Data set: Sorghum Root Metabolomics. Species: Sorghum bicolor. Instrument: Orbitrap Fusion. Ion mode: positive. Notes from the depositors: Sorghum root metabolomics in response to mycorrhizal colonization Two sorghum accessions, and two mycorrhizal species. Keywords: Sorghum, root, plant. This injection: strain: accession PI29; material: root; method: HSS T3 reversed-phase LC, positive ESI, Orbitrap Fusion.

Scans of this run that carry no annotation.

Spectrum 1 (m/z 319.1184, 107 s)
mz = 86.0960 I = 10 | mz = 104.1066 I = 390 | mz = 136.0615 I = 205 |
mz = 184.0638 I = 1000

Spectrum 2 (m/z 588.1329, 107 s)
mz = 104.1065 I = 265 | mz = 184.0634 I = 1000 | mz = 196.9834 I = 47 |
mz = 222.0195 I = 771 | mz = 264.0340 I = 46 | mz = 353.1867 I = 54

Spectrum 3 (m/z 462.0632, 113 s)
mz = 85.8888 I = 576 | mz = 86.0966 I = 710 | mz = 120.0108 I = 621 |
mz = 123.1087 I = 605 | mz = 140.0157 I = 742 | mz = 142.0320 I = 823 |
mz = 158.0276 I = 632 | mz = 178.0002 I = 959 | mz = 178.9996 I = 792 |
mz = 186.0222 I = 679 | mz = 298.0585 I = 736 | mz = 342.0474 I = 1000 |
mz = 351.6975 I = 717 | mz = 389.1831 I = 667

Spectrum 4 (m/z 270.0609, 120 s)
mz = 81.0248 I = 170 | mz = 113.9638 I = 282 | mz = 168.0110 I = 1000 |
mz = 197.0409 I = 190 | mz = 201.8923 I = 162

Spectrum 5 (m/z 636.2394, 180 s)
mz = 115.9026 I = 47 | mz = 130.0655 I = 98 | mz = 157.0760 I = 158 |
mz = 158.0594 I = 167 | mz = 175.0862 I = 881 | mz = 203.0810 I = 1000 |
mz = 221.0914 I = 261 | mz = 295.8696 I = 54

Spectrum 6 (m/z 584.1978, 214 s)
mz = 92.4427 I = 51 | mz = 120.0803 I = 1000 | mz = 166.0859 I = 638 |
mz = 173.5058 I = 410 | mz = 255.4250 I = 60 | mz = 288.4066 I = 66

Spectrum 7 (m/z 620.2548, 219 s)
mz = 97.4006 I = 55 | mz = 137.0592 I = 536 | mz = 148.5125 I = 104 |
mz = 148.5234 I = 85 | mz = 150.4034 I = 61 | mz = 173.5124 I = 160 |
mz = 179.0700 I = 1000 | mz = 193.6108 I = 65 | mz = 207.6854 I = 55 |
mz = 284.6716 I = 57

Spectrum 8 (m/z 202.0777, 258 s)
mz = 86.0960 I = 1000 | mz = 87.3260 I = 38 | mz = 87.5693 I = 39 |
mz = 99.6801 I = 40 | mz = 132.1010 I = 99 | mz = 173.3929 I = 37 |
mz = 173.5147 I = 113 | mz = 185.8228 I = 36

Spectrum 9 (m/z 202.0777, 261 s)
mz = 86.0960 I = 1000 | mz = 92.8015 I = 27 | mz = 120.8484 I = 29 |
mz = 132.1014 I = 144 | mz = 173.5149 I = 128

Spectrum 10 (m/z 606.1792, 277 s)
mz = 117.8875 I = 52 | mz = 164.8674 I = 42 | mz = 185.0413 I = 126 |
mz = 221.0421 I = 156 | mz = 246.0744 I = 118 | mz = 303.2753 I = 55 |
mz = 343.8880 I = 43 | mz = 383.0951 I = 1000 | mz = 569.5574 I = 56

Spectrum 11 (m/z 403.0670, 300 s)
mz = 157.2673 I = 63 | mz = 173.4992 I = 153 | mz = 173.5181 I = 205 |
mz = 195.0086 I = 64 | mz = 241.0138 I = 1000 | mz = 257.3479 I = 47 |
mz = 403.0655 I = 61

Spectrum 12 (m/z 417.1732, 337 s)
mz = 86.0963 I = 18 | mz = 185.0418 I = 20 | mz = 191.1040 I = 115 |
mz = 203.0527 I = 40 | mz = 209.1139 I = 15 | mz = 219.0992 I = 25 |
mz = 227.1848 I = 13 | mz = 237.1096 I = 1000 | mz = 255.0651 I = 138 |
mz = 255.1197 I = 80 | mz = 399.1633 I = 188 | mz = 417.1742 I = 39

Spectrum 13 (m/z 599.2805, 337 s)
mz = 87.0439 I = 24 | mz = 107.0853 I = 15 | mz = 109.1008 I = 34 |
mz = 115.0388 I = 43 | mz = 133.1008 I = 101 | mz = 146.0599 I = 68 |
mz = 151.1117 I = 44 | mz = 153.0903 I = 21 | mz = 159.0919 I = 17 |
mz = 161.0954 I = 15 | mz = 169.1226 I = 52 | mz = 179.1067 I = 37 |
mz = 188.0706 I = 1000 | mz = 197.1173 I = 88 | mz = 205.0971 I = 113 |
mz = 215.1278 I = 57 | mz = 459.7228 I = 12

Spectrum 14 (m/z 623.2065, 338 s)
mz = 146.0595 I = 105 | mz = 188.0705 I = 1000 | mz = 189.0737 I = 35 |
mz = 205.0972 I = 69 | mz = 299.0917 I = 171 | mz = 488.4266 I = 32 |
mz = 492.3188 I = 32

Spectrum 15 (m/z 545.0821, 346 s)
mz = 123.0437 I = 201 | mz = 173.9607 I = 92 | mz = 181.9659 I = 63 |
mz = 185.9600 I = 114 | mz = 190.0319 I = 115 | mz = 199.9765 I = 73 |
mz = 202.1653 I = 55 | mz = 203.9732 I = 74 | mz = 209.9604 I = 58 |
mz = 215.9710 I = 129 | mz = 233.9818 I = 216 | mz = 235.9763 I = 131 |
mz = 239.9725 I = 62 | mz = 246.9927 I = 392 | mz = 258.9921 I = 126 |
mz = 275.9924 I = 1000 | mz = 277.0002 I = 67 | mz = 294.0037 I = 190

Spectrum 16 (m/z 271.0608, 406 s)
mz = 124.9676 I = 49 | mz = 175.1096 I = 47 | mz = 177.8656 I = 46 |
mz = 271.0599 I = 1000

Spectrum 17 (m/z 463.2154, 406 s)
mz = 82.3308 I = 45 | mz = 149.3413 I = 49 | mz = 173.5043 I = 412 |
mz = 173.5223 I = 118 | mz = 317.1575 I = 54 | mz = 364.9462 I = 63 |
mz = 463.2149 I = 1000

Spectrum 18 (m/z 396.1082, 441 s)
mz = 86.0940 I = 47 | mz = 297.0734 I = 73 | mz = 309.0757 I = 1000 |
mz = 335.0916 I = 504 | mz = 351.0859 I = 544 | mz = 396.1081 I = 272

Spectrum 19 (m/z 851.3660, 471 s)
mz = 173.1315 I = 60 | mz = 191.1432 I = 36 | mz = 203.0525 I = 1000 |
mz = 393.1893 I = 357 | mz = 437.1797 I = 511

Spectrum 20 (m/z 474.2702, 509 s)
mz = 82.0648 I = 31 | mz = 86.0962 I = 38 | mz = 128.0701 I = 1000 |
mz = 241.8093 I = 29 | mz = 308.9985 I = 31 | mz = 312.2171 I = 82 |
mz = 341.7703 I = 28

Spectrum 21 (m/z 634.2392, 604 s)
mz = 291.1955 I = 159 | mz = 387.1339 I = 240 | mz = 389.1492 I = 138 |
mz = 393.1423 I = 99 | mz = 401.1493 I = 141 | mz = 404.1363 I = 81 |
mz = 405.1436 I = 143 | mz = 407.1598 I = 199 | mz = 417.1463 I = 92 |
mz = 419.1599 I = 160 | mz = 429.1444 I = 527 | mz = 430.1314 I = 162 |
mz = 435.1560 I = 128 | mz = 447.1553 I = 1000 | mz = 447.2215 I = 75 |
mz = 461.1353 I = 77 | mz = 465.1649 I = 99 | mz = 473.1333 I = 211

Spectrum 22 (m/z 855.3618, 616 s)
mz = 127.0130 I = 20 | mz = 249.1456 I = 174 | mz = 293.1355 I = 406 |
mz = 293.1721 I = 23 | mz = 311.1441 I = 65 | mz = 335.1461 I = 55 |
mz = 353.1570 I = 208 | mz = 397.1469 I = 1000 | mz = 397.2065 I = 46 |
mz = 437.2129 I = 98 | mz = 481.2040 I = 140 | mz = 486.3622 I = 25

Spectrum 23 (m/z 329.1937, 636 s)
mz = 81.0695 I = 62 | mz = 91.0540 I = 25 | mz = 93.0695 I = 45 |
mz = 95.0854 I = 48 | mz = 97.1008 I = 32 | mz = 99.0800 I = 52 |
mz = 105.0693 I = 30 | mz = 107.0854 I = 40 | mz = 109.1008 I = 44 |
mz = 125.0954 I = 67 | mz = 131.0854 I = 27 | mz = 133.1008 I = 31 |
mz = 145.1010 I = 44 | mz = 147.1166 I = 35 | mz = 163.1115 I = 28 |
mz = 275.1998 I = 34 | mz = 311.0879 I = 28 | mz = 329.1934 I = 1000

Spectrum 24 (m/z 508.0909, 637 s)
mz = 104.8469 I = 26 | mz = 107.0488 I = 83 | mz = 149.1334 I = 68 |
mz = 153.0182 I = 1000 | mz = 171.0305 I = 30 | mz = 179.0336 I = 62 |
mz = 201.0000 I = 29 | mz = 233.0277 I = 107 | mz = 341.0483 I = 41 |
mz = 359.0573 I = 38 | mz = 394.3671 I = 35

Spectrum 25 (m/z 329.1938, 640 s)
mz = 93.0693 I = 65 | mz = 121.1012 I = 43 | mz = 135.0427 I = 41 |
mz = 198.0643 I = 45 | mz = 238.7467 I = 45 | mz = 329.1933 I = 1000

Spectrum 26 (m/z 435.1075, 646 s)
mz = 81.9520 I = 16 | mz = 137.0228 I = 63 | mz = 193.0496 I = 33 |
mz = 241.0488 I = 125 | mz = 269.0442 I = 33 | mz = 270.0520 I = 116 |
mz = 282.0522 I = 153 | mz = 309.0755 I = 24 | mz = 402.0720 I = 26 |
mz = 403.0811 I = 65 | mz = 435.1071 I = 1000

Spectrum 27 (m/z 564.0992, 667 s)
mz = 140.0688 I = 31 | mz = 146.0268 I = 78 | mz = 147.0437 I = 127 |
mz = 175.9833 I = 126 | mz = 209.0267 I = 1000 | mz = 209.0492 I = 47 |
mz = 221.9887 I = 51 | mz = 468.8439 I = 30

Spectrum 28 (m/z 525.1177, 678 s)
mz = 131.0070 I = 69 | mz = 255.0648 I = 674 | mz = 271.0599 I = 366 |
mz = 399.0864 I = 820 | mz = 400.0332 I = 69 | mz = 400.0947 I = 1000 |
mz = 525.1181 I = 603

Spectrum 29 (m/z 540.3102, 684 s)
mz = 102.0909 I = 42 | mz = 118.0856 I = 209 | mz = 143.0267 I = 444 |
mz = 165.1272 I = 29 | mz = 168.0583 I = 210 | mz = 169.0667 I = 28 |
mz = 179.1422 I = 32 | mz = 184.0910 I = 40 | mz = 201.0923 I = 296 |
mz = 202.1001 I = 117 | mz = 231.2096 I = 39 | mz = 249.2204 I = 51 |
mz = 277.2152 I = 120 | mz = 295.2259 I = 78 | mz = 463.2865 I = 240 |
mz = 478.3093 I = 766 | mz = 478.3872 I = 36 | mz = 496.3201 I = 1000

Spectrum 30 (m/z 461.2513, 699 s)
mz = 261.2574 I = 30 | mz = 296.0627 I = 29 | mz = 299.0913 I = 263 |
mz = 461.2511 I = 1000

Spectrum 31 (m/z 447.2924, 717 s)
mz = 80.1093 I = 41 | mz = 100.9895 I = 44 | mz = 285.0757 I = 336 |
mz = 447.2935 I = 1000

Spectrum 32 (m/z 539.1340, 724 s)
mz = 183.7766 I = 39 | mz = 217.1346 I = 46 | mz = 230.8129 I = 41 |
mz = 255.0650 I = 521 | mz = 285.0755 I = 988 | mz = 299.9632 I = 51 |
mz = 387.0934 I = 49 | mz = 399.0863 I = 1000 | mz = 400.0947 I = 886 |
mz = 539.1281 I = 487

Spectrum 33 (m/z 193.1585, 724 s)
mz = 97.0608 I = 55 | mz = 107.0488 I = 170 | mz = 110.5697 I = 53 |
mz = 135.0437 I = 1000 | mz = 148.5136 I = 88 | mz = 148.5244 I = 79 |
mz = 173.5059 I = 175

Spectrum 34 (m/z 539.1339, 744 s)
mz = 135.0428 I = 42 | mz = 188.0971 I = 36 | mz = 231.0058 I = 35 |
mz = 255.0648 I = 347 | mz = 285.0754 I = 927 | mz = 306.2784 I = 43 |
mz = 371.0919 I = 47 | mz = 388.0934 I = 41 | mz = 399.0862 I = 1000 |
mz = 400.0942 I = 871 | mz = 539.1329 I = 448

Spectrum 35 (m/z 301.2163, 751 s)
mz = 204.1743 I = 1000 | mz = 230.1922 I = 40 | mz = 232.2057 I = 122 |
mz = 256.2120 I = 32

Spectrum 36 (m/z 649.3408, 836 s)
mz = 113.2826 I = 44 | mz = 140.5421 I = 39 | mz = 145.3914 I = 39 |
mz = 173.5124 I = 328 | mz = 487.2878 I = 404 | mz = 649.3408 I = 1000

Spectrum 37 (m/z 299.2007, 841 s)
mz = 86.9031 I = 52 | mz = 145.1009 I = 533 | mz = 145.1131 I = 80 |
mz = 197.9666 I = 48 | mz = 282.2791 I = 1000 | mz = 284.0679 I = 270 |
mz = 284.1758 I = 73 | mz = 299.1995 I = 146

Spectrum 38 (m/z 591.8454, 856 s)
mz = 150.1616 I = 10 | mz = 209.1275 I = 27 | mz = 292.2009 I = 29 |
mz = 293.1857 I = 52 | mz = 302.1863 I = 85 | mz = 329.3794 I = 11 |
mz = 358.2485 I = 22 | mz = 376.2589 I = 833 | mz = 377.2619 I = 108 |
mz = 394.2730 I = 20 | mz = 403.2187 I = 31 | mz = 403.7210 I = 43 |
mz = 404.2203 I = 21 | mz = 432.1786 I = 1000 | mz = 433.1811 I = 149 |
mz = 450.1891 I = 141 | mz = 451.1939 I = 16

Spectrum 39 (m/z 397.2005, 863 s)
mz = 110.0124 I = 1000 | mz = 115.8526 I = 941 | mz = 127.1575 I = 990 |
mz = 228.8338 I = 938

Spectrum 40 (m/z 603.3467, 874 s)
mz = 437.6711 I = 51 | mz = 466.3144 I = 292 | mz = 482.3105 I = 105 |
mz = 484.3247 I = 415 | mz = 567.3206 I = 152 | mz = 585.3361 I = 1000 |
mz = 603.3459 I = 644

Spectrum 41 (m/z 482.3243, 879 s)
mz = 184.0730 I = 1000 | mz = 204.1641 I = 47 | mz = 268.1081 I = 45 |
mz = 406.4615 I = 43

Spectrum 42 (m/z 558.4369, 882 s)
mz = 137.9754 I = 48 | mz = 201.1116 I = 723 | mz = 283.2631 I = 1000 |
mz = 328.1368 I = 48

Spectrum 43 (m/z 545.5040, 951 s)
mz = 81.0693 I = 36 | mz = 123.1163 I = 434 | mz = 162.1489 I = 36 |
mz = 390.8701 I = 36 | mz = 406.3676 I = 260 | mz = 472.4152 I = 1000 |
mz = 472.4897 I = 67 | mz = 478.9897 I = 41 | mz = 538.4362 I = 39 |
mz = 545.5045 I = 247

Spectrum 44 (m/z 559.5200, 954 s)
mz = 97.1329 I = 36 | mz = 123.1162 I = 246 | mz = 267.9175 I = 40 |
mz = 410.2440 I = 53 | mz = 420.3834 I = 312 | mz = 486.4307 I = 1000 |
mz = 559.5197 I = 236

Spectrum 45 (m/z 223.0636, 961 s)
mz = 111.0910 I = 152 | mz = 145.6857 I = 153 | mz = 164.4370 I = 134 |
mz = 170.9656 I = 126 | mz = 173.5069 I = 1000 | mz = 194.4330 I = 129 |
mz = 209.0117 I = 254

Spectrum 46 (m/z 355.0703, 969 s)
mz = 91.0574 I = 557 | mz = 113.9475 I = 35 | mz = 266.9989 I = 56 |
mz = 268.9796 I = 201 | mz = 285.0112 I = 1000 | mz = 303.0211 I = 108

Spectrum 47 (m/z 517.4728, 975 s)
mz = 81.0697 I = 38 | mz = 123.1163 I = 544 | mz = 361.3116 I = 35 |
mz = 378.3366 I = 212 | mz = 416.3855 I = 39 | mz = 444.3836 I = 1000 |
mz = 444.4528 I = 60 | mz = 517.4725 I = 393

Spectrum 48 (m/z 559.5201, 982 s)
mz = 123.1163 I = 308 | mz = 420.3849 I = 202 | mz = 458.4377 I = 45 |
mz = 486.4307 I = 1000 | mz = 559.5201 I = 276

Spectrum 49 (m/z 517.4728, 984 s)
mz = 123.1162 I = 277 | mz = 211.8362 I = 39 | mz = 378.3369 I = 293 |
mz = 391.0263 I = 41 | mz = 444.3837 I = 1000 | mz = 468.3421 I = 44 |
mz = 517.4733 I = 211

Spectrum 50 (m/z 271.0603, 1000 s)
mz = 81.2986 I = 34 | mz = 87.7188 I = 32 | mz = 92.7073 I = 31 |
mz = 102.3113 I = 30 | mz = 133.6387 I = 30 | mz = 152.2823 I = 40 |
mz = 173.5026 I = 349 | mz = 173.5217 I = 120 | mz = 248.1480 I = 33 |
mz = 271.0601 I = 1000

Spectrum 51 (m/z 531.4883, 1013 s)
mz = 123.1163 I = 239 | mz = 188.7979 I = 37 | mz = 392.3530 I = 264 |
mz = 458.3993 I = 1000 | mz = 531.4880 I = 388

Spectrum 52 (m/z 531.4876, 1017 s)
mz = 123.1162 I = 301 | mz = 246.2512 I = 60 | mz = 392.3534 I = 297 |
mz = 458.4002 I = 1000 | mz = 531.4885 I = 381

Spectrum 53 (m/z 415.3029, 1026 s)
mz = 120.0422 I = 30 | mz = 174.0519 I = 27 | mz = 216.7661 I = 36 |
mz = 415.3027 I = 1000
